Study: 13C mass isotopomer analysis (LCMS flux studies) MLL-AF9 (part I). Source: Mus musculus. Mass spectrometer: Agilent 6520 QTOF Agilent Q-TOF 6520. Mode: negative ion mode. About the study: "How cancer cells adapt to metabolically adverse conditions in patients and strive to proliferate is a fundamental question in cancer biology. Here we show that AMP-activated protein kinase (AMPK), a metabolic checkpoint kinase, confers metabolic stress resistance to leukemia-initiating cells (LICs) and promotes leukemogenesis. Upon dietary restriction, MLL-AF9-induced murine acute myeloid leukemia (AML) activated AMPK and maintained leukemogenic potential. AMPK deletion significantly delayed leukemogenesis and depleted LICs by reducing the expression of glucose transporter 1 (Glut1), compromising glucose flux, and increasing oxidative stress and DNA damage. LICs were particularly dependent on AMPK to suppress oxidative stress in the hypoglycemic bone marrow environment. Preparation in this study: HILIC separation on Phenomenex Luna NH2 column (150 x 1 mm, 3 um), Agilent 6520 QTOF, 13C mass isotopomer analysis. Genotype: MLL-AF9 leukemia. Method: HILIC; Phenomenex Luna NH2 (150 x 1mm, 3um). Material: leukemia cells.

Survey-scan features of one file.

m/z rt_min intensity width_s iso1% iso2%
806.557 2.78 2.5e3 33 - -
789.523 2.78 2.1e3 11 - -
251.132 2.78 1.7e3 7 - -
472.344 2.78 1.5e3 9 - -
130.992 2.78 1.4e3 35 - -
729.472 2.79 4.6e3 9 53 -
303.231 2.79 4.0e3 9 29 -
406.260 2.79 3.4e3 9 - -
558.239 2.79 2.7e3 10 - -
703.480 2.79 2.4e3 4 - -
435.320 2.79 1.8e3 18 - -
713.452 2.79 1.4e3 21 - -
778.536 2.79 1.3e3 10 - -
432.280 2.79 1.2e3 8 - -
809.539 2.81 2.0e3 8 - -
837.562 2.81 1.9e3 42 - -
590.445 2.81 1.4e3 11 - -
753.553 2.81 1.4e3 13 - -
498.260 2.81 1.3e3 19 46 -
504.307 2.83 3.9e3 10 32 -
119.039 2.83 2.9e3 11 - -
520.256 2.83 2.8e3 12 41 -
845.527 2.83 2.8e3 8 - -
741.475 2.83 2.0e3 11 - -
435.314 2.83 1.8e3 14 - -
754.513 2.83 1.7e3 6 67 -
832.573 2.83 1.5e3 23 - -
369.124 2.83 1.5e3 6 - -
390.268 2.84 3.9e3 8 - -
768.518 2.84 3.7e3 10 - -
283.047 2.84 3.2e3 20 - -
304.063 2.84 2.5e3 29 - -
321.174 2.84 1.7e3 9 - -
434.266 2.84 1.5e3 8 - -
536.249 2.86 2.9e3 11 41 -
836.573 2.86 2.5e3 6 - -
899.593 2.86 1.9e3 7 61 -
495.245 2.86 1.9e3 10 - -
337.184 2.86 1.5e3 11 - -
941.594 2.86 1.3e3 9 - -
